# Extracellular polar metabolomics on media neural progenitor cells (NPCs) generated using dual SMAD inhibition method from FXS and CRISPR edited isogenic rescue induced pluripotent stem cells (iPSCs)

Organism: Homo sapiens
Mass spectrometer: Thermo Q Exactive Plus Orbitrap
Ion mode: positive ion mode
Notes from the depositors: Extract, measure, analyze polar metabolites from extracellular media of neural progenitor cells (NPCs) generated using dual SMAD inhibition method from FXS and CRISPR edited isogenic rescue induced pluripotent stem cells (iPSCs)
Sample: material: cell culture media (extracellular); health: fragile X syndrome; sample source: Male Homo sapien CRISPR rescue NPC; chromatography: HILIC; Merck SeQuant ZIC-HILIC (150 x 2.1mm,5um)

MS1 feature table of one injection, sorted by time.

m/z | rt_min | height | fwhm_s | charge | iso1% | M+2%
130.050 | 4.30 | 7.2e4 | 32 | - | - | -
261.121 | 4.30 | 6.3e4 | 6 | - | - | -
281.116 | 4.30 | 6.2e4 | 9 | - | - | -
88.022 | 4.32 | 3.6e5 | 22 | - | - | -
153.066 | 4.32 | 2.1e5 | 102 | - | - | -
267.173 | 4.32 | 2.0e5 | 19 | - | - | -
169.072 | 4.32 | 1.7e5 | 22 | - | - | -
328.051 | 4.32 | 8.8e4 | 17 | - | - | -
180.102 | 4.32 | 8.7e4 | 32 | - | - | -
521.335 | 4.32 | 7.6e4 | 12 | - | - | -
175.086 | 4.32 | 6.1e4 | 12 | - | - | -
230.102 | 4.32 | 6.0e4 | 14 | - | - | -
270.154 | 4.32 | 5.6e4 | 13 | - | - | -
91.055 | 4.35 | 3.0e5 | 26 | - | - | -
260.071 | 4.35 | 2.2e5 | 20 | - | - | -
141.066 | 4.35 | 2.2e5 | 159 | - | - | -
84.045 | 4.35 | 1.5e5 | 135 | - | - | -
258.108 | 4.35 | 1.3e5 | 16 | - | - | -
236.035 | 4.35 | 1.2e5 | 185 | - | - | -
165.066 | 4.35 | 1.1e5 | 93 | - | - | -
182.084 | 4.35 | 1.1e5 | 45 | - | - | -
216.066 | 4.35 | 1.0e5 | 12 | - | - | -
220.040 | 4.35 | 9.6e4 | 87 | - | - | -
136.076 | 4.35 | 8.5e4 | 29 | - | - | -
467.188 | 4.35 | 8.1e4 | 13 | - | - | -
176.107 | 4.35 | 7.6e4 | 12 | - | - | -
163.108 | 4.35 | 6.9e4 | 36 | - | - | -
166.040 | 4.35 | 6.5e4 | 14 | - | - | -
251.069 | 4.37 | 2.7e5 | 22 | - | - | -
112.039 | 4.37 | 1.7e5 | 103 | - | - | -
163.086 | 4.37 | 1.3e5 | 109 | - | - | -
206.117 | 4.37 | 1.0e5 | 63 | - | - | -
134.118 | 4.37 | 9.5e4 | 32 | - | - | -
177.066 | 4.37 | 8.0e4 | 23 | - | - | -
363.141 | 4.37 | 6.9e4 | 20 | - | - | -
176.118 | 4.39 | 9.1e4 | 40 | - | - | -
382.279 | 4.39 | 8.7e4 | 13 | - | - | -
264.081 | 4.39 | 8.5e4 | 20 | - | - | -
146.137 | 4.39 | 8.2e4 | 52 | - | - | -
319.136 | 4.39 | 7.8e4 | 16 | - | - | -
305.124 | 4.39 | 7.7e4 | 13 | - | - | -
284.178 | 4.39 | 5.5e4 | 9 | - | - | -
163.098 | 4.42 | 1.5e5 | 115 | - | - | -
176.037 | 4.42 | 1.1e5 | 17 | - | - | -
119.060 | 4.42 | 7.1e4 | 42 | - | - | -
184.097 | 4.44 | 3.6e5 | 20 | - | - | -
90.055 | 4.44 | 2.7e5 | 26 | - | - | -
200.092 | 4.44 | 1.9e5 | 27 | - | - | -
209.102 | 4.44 | 1.6e5 | 95 | - | - | -
150.102 | 4.44 | 1.3e5 | 113 | - | - | -
217.118 | 4.44 | 1.2e5 | 23 | - | - | -
258.073 | 4.44 | 9.9e4 | 27 | - | - | -
221.092 | 4.44 | 8.3e4 | 53 | - | - | -
177.113 | 4.44 | 7.8e4 | 75 | - | - | -
193.108 | 4.44 | 7.8e4 | 53 | - | - | -
324.091 | 4.44 | 5.6e4 | 9 | - | - | -
164.092 | 4.47 | 2.5e5 | 29 | - | - | -
189.123 | 4.47 | 2.2e5 | 83 | - | - | -
152.057 | 4.47 | 1.8e5 | 29 | - | - | -
135.055 | 4.47 | 7.1e4 | 46 | - | - | -
182.092 | 4.47 | 6.2e4 | 7 | - | - | -
267.077 | 4.49 | 1.4e5 | 27 | - | - | -
118.082 | 4.49 | 1.2e5 | 42 | - | - | -
185.128 | 4.49 | 9.6e4 | 116 | - | - | -
221.115 | 4.49 | 8.3e4 | 16 | - | - | -
130.106 | 4.49 | 6.8e4 | 23 | - | - | -
85.040 | 4.49 | 6.2e4 | 10 | - | - | -
310.128 | 4.51 | 3.0e5 | 23 | - | - | -
199.156 | 4.51 | 1.3e5 | 12 | - | - | -
212.084 | 4.51 | 5.6e4 | 10 | - | - | -
222.122 | 4.54 | 1.8e5 | 22 | - | - | -
158.040 | 4.54 | 7.4e4 | 14 | - | - | -
251.096 | 4.54 | 6.2e4 | 12 | - | - | -
136.056 | 4.54 | 5.7e4 | 30 | - | - | -
143.154 | 4.56 | 3.4e5 | 33 | - | - | -
160.097 | 4.56 | 1.5e5 | 52 | - | - | -
161.128 | 4.56 | 7.7e4 | 50 | - | - | -
108.081 | 4.56 | 6.8e4 | 10 | - | - | -
284.206 | 4.56 | 5.4e4 | 13 | - | - | -
143.081 | 4.59 | 3.2e5 | 161 | - | - | -
146.117 | 4.59 | 3.2e5 | 19 | - | - | -
138.066 | 4.59 | 1.8e5 | 146 | - | - | -
227.085 | 4.59 | 1.4e5 | 29 | - | - | -
161.096 | 4.59 | 1.0e5 | 66 | - | - | -
310.248 | 4.59 | 9.5e4 | 20 | - | - | -
184.144 | 4.61 | 5.5e4 | 12 | - | - | -
175.144 | 4.63 | 2.1e5 | 19 | - | - | -
119.118 | 4.63 | 8.0e4 | 45 | - | - | -
170.092 | 4.63 | 6.5e4 | 16 | - | - | -
204.123 | 4.63 | 5.7e4 | 17 | - | - | -
258.170 | 4.66 | 4.0e5 | 13 | - | - | -
283.122 | 4.66 | 3.0e5 | 92 | - | - | -
237.090 | 4.66 | 1.5e5 | 17 | - | - | -
433.283 | 4.66 | 8.2e4 | 13 | - | - | -
115.050 | 4.68 | 1.4e5 | 19 | - | - | -
218.138 | 4.71 | 1.7e5 | 19 | - | - | -
179.092 | 4.71 | 8.6e4 | 53 | - | - | -
147.055 | 4.71 | 7.7e4 | 42 | - | - | -
91.095 | 4.71 | 7.6e4 | 14 | - | - | -
717.366 | 4.71 | 7.2e4 | 17 | - | - | -
